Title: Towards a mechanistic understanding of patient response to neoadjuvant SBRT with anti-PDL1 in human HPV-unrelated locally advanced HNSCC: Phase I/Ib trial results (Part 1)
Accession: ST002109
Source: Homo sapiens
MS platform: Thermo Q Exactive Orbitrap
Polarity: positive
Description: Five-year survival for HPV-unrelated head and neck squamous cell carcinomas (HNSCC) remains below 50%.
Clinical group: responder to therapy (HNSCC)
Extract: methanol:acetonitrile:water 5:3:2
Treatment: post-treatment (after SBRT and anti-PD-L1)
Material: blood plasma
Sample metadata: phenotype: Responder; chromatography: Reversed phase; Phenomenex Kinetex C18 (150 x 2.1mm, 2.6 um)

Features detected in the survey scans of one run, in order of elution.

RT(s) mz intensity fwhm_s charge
124 650.374 2.9e5 3 1
124 655.329 1.2e5 3 1
124 678.405 8.1e4 3 1
124 251.127 6.7e4 3 -
124 615.336 6.4e4 3 1
124 633.347 6.3e4 2 1
124 170.154 5.9e4 3 -
124 177.091 3.1e4 3 -
124 283.238 3.1e4 4 -
124 302.305 3.0e4 3 -
124 282.279 2.8e4 8 -
124 270.315 2.1e4 3 -
124 329.316 1.5e4 3 -
124 211.180 1.4e4 3 -
124 794.566 1.1e4 6 -
125 778.420 8.3e4 3 1
125 761.394 3.7e4 2 1
125 327.008 3.4e4 3 -
125 783.376 3.3e4 3 1
125 329.004 2.9e4 4 -
125 311.185 2.2e4 3 -
125 331.002 1.2e4 2 -
126 305.222 2.9e4 3 -
126 300.289 1.3e4 3 -
126 194.154 1.0e4 5 -
126 445.279 8.6e3 2 -
126 144.138 6.2e3 4 -
126 387.192 2.5e4 3 1
127 223.096 8.3e3 3 -
127 174.128 6.4e3 9 -
127 753.560 4.7e3 7 -
127 415.211 2.8e5 5 1
127 432.237 1.3e5 3 1
127 460.268 1.1e5 4 1
127 225.196 4.7e4 6 1
127 295.190 2.9e4 3 -
127 453.166 2.8e4 3 -
127 372.310 2.6e4 3 -
127 836.462 2.3e4 3 -
127 177.054 2.2e4 3 -
127 422.326 1.5e4 3 -
127 247.096 1.3e4 8 -
127 841.417 9.7e3 2 -
127 250.126 7.9e3 3 -
127 103.131 6.8e3 5 -
127 773.652 6.0e3 6 -
128 304.299 1.7e5 3 1
128 683.360 3.1e4 3 -
128 172.169 2.4e4 3 -
128 661.378 1.4e4 2 -
128 706.435 1.1e4 3 -
128 680.410 7.6e3 3 -
128 183.174 5.9e3 5 -
128 806.452 5.1e4 3 1
128 437.193 3.5e4 5 1
128 119.086 2.6e4 5 -
128 811.407 2.5e4 3 1
128 240.195 1.3e4 3 -
128 213.196 8.3e3 3 -
128 249.206 8.1e3 2 -
128 201.185 6.9e3 3 -
129 112.076 2.6e4 3 -
129 789.425 1.7e4 3 -
129 281.138 1.5e4 5 -
129 258.279 1.4e4 3 -
129 299.149 7.3e3 4 -
129 179.106 6.0e3 2 -
129 184.169 4.7e4 3 1
129 585.270 1.2e4 3 -
130 212.201 1.1e5 3 1
130 256.299 1.1e5 4 1
130 398.326 1.6e4 3 -
130 207.033 4.1e3 4 -
130 418.243 9.2e4 3 1
130 864.493 2.6e4 2 1
130 869.449 1.9e4 2 1
131 401.216 4.5e4 3 1
131 423.198 3.6e4 2 1
131 302.232 1.2e4 3 -
131 307.188 6.3e3 2 -
131 335.219 5.1e3 2 -
131 754.534 4.1e3 2 -
132 424.341 1.1e5 3 1
132 279.206 2.3e4 2 -
132 195.101 1.7e4 3 -
132 298.346 1.3e4 3 -
132 296.294 1.1e4 10 -
132 209.153 1.0e4 3 -
132 137.065 4.0e3 4 -
132 281.052 7.2e3 6 -
132 299.061 5.6e3 6 -
132 668.176 5.6e3 4 -
132 168.065 4.6e3 5 -
133 105.111 2.8e4 3 -
133 831.568 6.1e3 6 -
133 795.067 4.8e3 5 -
134 281.164 3.6e4 4 1
134 632.363 2.3e4 2 -
134 587.305 1.4e4 2 -
134 897.480 1.2e4 2 -
134 198.185 1.1e4 2 -
134 892.524 1.1e4 2 -
134 604.332 1.3e5 2 1
134 609.287 8.6e4 2 1
134 625.261 1.8e4 2 -
134 391.284 5.9e3 6 -
135 186.185 7.7e3 4 -
135 226.216 6.3e3 10 -
135 474.305 2.2e5 2 1
135 467.204 8.8e4 2 1
136 746.604 5.9e3 3 -
136 140.011 8.3e3 4 -
136 196.119 4.8e3 6 -
136 538.149 4.6e3 8 -
137 267.172 5.5e4 3 -
137 211.109 9.2e3 2 -
137 98.985 9.1e3 4 -
137 219.195 8.5e3 2 -
137 89.060 4.9e3 9 -
137 332.331 1.2e5 3 1
137 123.055 7.2e4 7 -
137 402.357 2.7e4 3 -
137 235.169 8.8e3 3 -
137 190.108 6.3e3 4 -
137 109.064 6.1e3 11 -
137 126.074 5.6e3 3 -
137 754.535 3.7e3 5 -
138 365.135 1.2e4 3 -
138 163.075 1.0e4 2 -
138 374.098 6.8e3 10 -
138 166.061 6.0e3 2 -
138 181.026 5.0e3 4 -
139 200.201 8.2e3 6 -
139 118.065 6.4e3 10 -
139 169.072 6.1e3 4 -
139 390.111 5.3e3 9 -
139 637.318 3.4e5 2 1
139 400.342 7.4e4 4 1
139 653.292 5.5e4 2 1
139 660.394 5.2e4 2 1
139 615.336 3.4e4 2 1
139 239.095 1.3e4 2 -
139 366.373 9.3e3 6 -
139 279.232 6.6e3 2 -
139 232.985 6.4e3 6 -
139 745.556 5.9e3 3 -
139 310.310 5.7e3 12 -
139 212.201 5.3e3 5 -
140 253.227 2.7e4 5 -
140 219.174 1.9e4 2 -
140 399.250 1.6e4 2 -
140 611.166 9.6e3 17 -
140 111.021 7.4e3 4 -
140 840.523 7.1e3 2 -
140 241.074 6.7e3 2 -
140 136.112 5.8e3 2 -
140 272.258 1.2e4 7 -
140 812.670 5.7e3 4 -
141 426.357 8.5e4 4 1
141 87.045 5.6e3 8 -
141 102.068 5.3e3 8 -
141 795.068 4.6e3 6 -
141 279.159 7.2e4 3 1
141 149.023 6.3e4 3 -
141 113.060 4.2e4 10 -
141 99.092 3.6e4 2 -
141 326.378 3.0e4 3 1
141 301.141 2.0e4 3 -
141 205.086 1.6e4 3 -
141 83.040 1.5e4 9 -
141 340.357 1.2e4 6 -
141 190.050 1.1e4 4 -
141 256.263 9.1e3 14 -
141 228.232 8.8e3 25 -
141 73.077 8.0e3 8 -
141 119.082 6.2e3 4 -
141 140.126 5.0e3 5 -
141 192.088 4.7e3 2 -
142 823.407 1.4e4 2 -
142 185.941 1.2e4 4 -
142 136.076 9.8e3 5 -
142 152.071 8.0e3 19 -
142 86.037 6.7e3 3 -
142 85.029 6.1e3 16 -
142 168.113 5.5e3 4 -
142 104.107 2.2e5 2 -
142 284.331 2.2e4 4 -
142 299.079 1.0e4 22 -
142 186.076 9.8e3 28 -
142 281.052 7.1e3 4 -
142 174.077 6.6e3 4 -
142 795.572 6.4e3 5 -
142 170.081 6.2e3 12 -
142 136.082 6.1e3 5 -
142 139.158 5.8e3 4 -
142 162.103 5.7e3 11 -
143 194.092 6.3e3 8 -
144 595.156 8.4e3 7 -
144 133.051 7.3e3 7 -
144 192.101 4.7e3 3 -
145 665.350 2.7e5 2 1
145 660.394 2.5e5 2 1
145 688.426 3.9e4 2 -
145 681.324 3.4e4 2 -
145 643.368 2.3e4 2 -
145 136.076 9.0e3 5 -
146 798.538 9.5e3 2 -
146 116.053 4.8e3 5 -
146 488.321 2.5e4 2 -
146 299.258 1.6e4 6 -
146 122.925 1.5e4 3 -
146 112.896 1.4e4 4 -
146 726.559 9.3e3 9 -
146 729.589 7.9e3 8 -
146 759.634 7.5e3 7 -
146 131.534 7.4e3 11 -
146 523.359 7.0e3 3 -
146 179.129 6.7e3 5 -
146 752.557 6.3e3 3 -
147 493.277 1.3e4 3 -
147 118.065 7.2e3 2 -
147 115.076 6.5e3 3 -
147 81.018 8.2e3 3 -
147 144.077 7.7e3 14 -
147 124.076 7.1e3 28 -
147 171.138 6.2e3 8 -
147 118.123 5.4e3 3 -
147 119.082 4.9e3 4 -
147 307.274 3.1e4 3 1
147 184.957 9.3e3 14 -
147 166.061 8.0e3 8 -
147 750.591 7.6e3 4 -
147 299.061 7.5e3 9 -
147 814.686 7.4e3 5 -
147 866.539 7.4e3 5 -
147 129.102 6.8e3 2 -
147 200.201 6.7e3 2 -
147 206.058 6.7e3 4 -
148 465.128 1.0e4 22 -
148 111.044 7.5e3 12 -
148 126.074 7.3e3 8 -
148 145.097 6.8e3 16 -
148 156.065 6.5e3 5 -
148 181.026 5.3e3 6 -
148 463.130 3.8e4 14 -
148 851.439 3.7e4 2 -
148 846.483 2.9e4 2 -
148 610.183 1.7e4 9 1
148 85.068 1.2e4 12 -
148 73.049 9.2e3 16 -
148 835.602 7.7e3 5 -
148 746.567 7.0e3 8 -
148 241.105 5.9e3 3 -
149 447.116 1.4e4 3 -
149 298.082 1.3e4 16 -
149 149.071 1.1e4 15 -
149 174.077 9.6e3 6 -
149 374.098 9.1e3 22 -
149 158.056 9.0e3 3 -
149 141.015 8.2e3 9 -
149 256.263 7.6e3 10 -
149 595.135 7.6e3 12 -
150 840.523 1.2e4 19 -
150 795.572 1.1e4 12 -
150 196.119 9.2e3 26 -
150 158.081 8.9e3 11 -
150 135.003 8.5e3 31 -
150 595.156 8.2e3 9 -
150 812.671 7.5e3 3 -
150 281.052 6.3e3 7 -
150 99.045 5.9e3 9 -
151 123.055 9.8e4 11 -
151 360.362 2.3e4 4 -
151 155.093 1.3e4 15 -
151 136.075 9.1e3 7 -
151 86.037 8.7e3 6 -
151 224.067 8.5e3 28 -
151 282.279 8.4e3 5 -
151 139.123 7.4e3 4 -
151 344.299 7.2e3 6 -
151 140.126 6.9e3 5 -
151 174.128 5.7e3 8 -
151 232.119 7.2e3 5 -
151 121.059 8.0e3 8 -
151 241.074 7.1e3 7 -
151 127.106 6.2e3 10 -
151 121.040 6.1e3 4 -
151 140.035 5.8e3 10 -
151 152.045 5.8e3 5 -
152 156.102 5.0e3 3 -
152 324.326 1.3e5 3 1
152 654.331 8.3e4 2 1
152 637.305 7.3e4 2 1
152 430.389 5.3e4 2 1
152 279.232 3.7e4 2 -
152 659.286 3.2e4 2 -
152 343.295 3.2e4 10 -
152 805.554 2.8e4 9 -
152 682.362 2.1e4 1 -
152 725.556 1.9e4 6 -
152 240.232 1.4e4 12 -
152 226.216 8.2e3 8 -
152 831.568 7.7e3 8 -
153 83.040 1.7e4 10 -
153 798.538 1.4e4 6 -
153 227.154 9.8e3 19 -
153 796.524 9.6e3 11 -
153 129.139 9.6e3 4 -
153 136.112 9.1e3 9 -
153 169.108 8.4e3 23 -
153 153.066 8.0e3 19 -
153 356.070 7.7e3 18 -
153 103.087 7.7e3 11 -
153 86.084 7.5e3 9 -
153 111.021 7.2e3 5 -
153 109.059 6.3e3 3 -
153 131.533 7.6e3 3 -
153 166.086 7.3e3 8 -
153 127.074 6.7e3 2 -
153 118.061 6.7e3 3 -
154 220.083 1.1e4 16 -
154 100.027 8.8e3 15 -
154 99.019 8.3e3 3 -
154 126.030 8.1e3 4 -
154 130.098 8.0e3 2 -
154 556.441 7.8e3 5 -
154 555.176 7.7e3 11 -
154 114.043 7.2e3 23 -
154 169.145 7.1e3 5 -
154 142.050 6.9e3 26 -
154 135.055 5.3e3 3 -
154 121.064 1.1e5 22 -
154 123.055 1.1e5 9 -
154 133.051 7.7e3 9 -
154 132.066 6.6e3 26 -
154 85.029 6.1e3 8 -
154 70.041 6.0e3 3 -
155 428.373 2.6e4 4 -
155 429.375 1.2e4 4 -
155 669.175 7.0e3 3 -
155 145.097 6.6e3 9 -
155 89.060 6.1e3 3 -
155 162.103 8.2e3 8 -
155 116.053 6.4e3 2 -
156 146.117 3.7e4 3 -
156 879.470 2.3e4 2 -
156 705.581 7.9e3 4 -
156 136.076 1.3e4 1 -
156 111.021 1.0e4 5 -
156 82.042 8.3e3 7 -
156 600.467 7.3e3 2 -
156 158.081 6.3e3 6 -
156 142.123 6.1e3 3 -
156 140.036 5.7e3 6 -
157 783.067 7.3e3 3 -
157 141.015 6.8e3 5 -
158 512.415 1.1e4 6 -
158 156.041 9.5e3 5 -
158 136.112 8.7e3 4 -
158 194.140 7.7e3 6 -
158 118.123 6.5e3 8 -
158 72.058 6.3e3 4 -
158 142.134 5.0e3 4 -
158 380.337 1.8e4 4 -
158 424.363 1.7e4 2 -
158 468.389 1.7e4 1 -
158 341.266 1.7e4 2 -
158 336.310 1.2e4 3 -
158 73.077 9.9e3 10 -
158 153.139 9.3e3 9 -
158 87.045 7.7e3 5 -
158 127.106 7.6e3 5 -
158 120.081 5.7e3 4 -
158 312.362 1.3e4 5 -
158 838.508 1.3e4 21 -
158 213.142 8.5e3 3 -
159 136.083 7.6e3 14 -
159 115.076 7.7e3 10 -
160 241.074 9.3e3 7 -
160 185.941 9.0e3 16 -
160 192.101 6.6e3 4 -
160 174.077 8.2e3 7 -
160 189.077 7.2e3 4 -
160 79.030 9.2e3 15 -
160 544.338 8.3e3 14 -
160 139.123 7.4e3 9 -
160 168.113 6.1e3 2 -
160 213.983 5.4e3 2 -
161 438.379 3.8e4 3 1
161 399.308 2.8e4 3 -
161 797.586 1.1e4 18 -
161 282.279 1.0e4 9 -
161 675.543 1.0e4 5 -
161 269.107 8.7e3 27 -
161 103.132 5.9e3 3 -
162 104.107 3.2e5 3 -
162 804.550 5.3e4 6 -
162 394.352 5.0e4 3 -
162 482.405 3.6e4 4 1
162 350.326 3.4e4 3 -
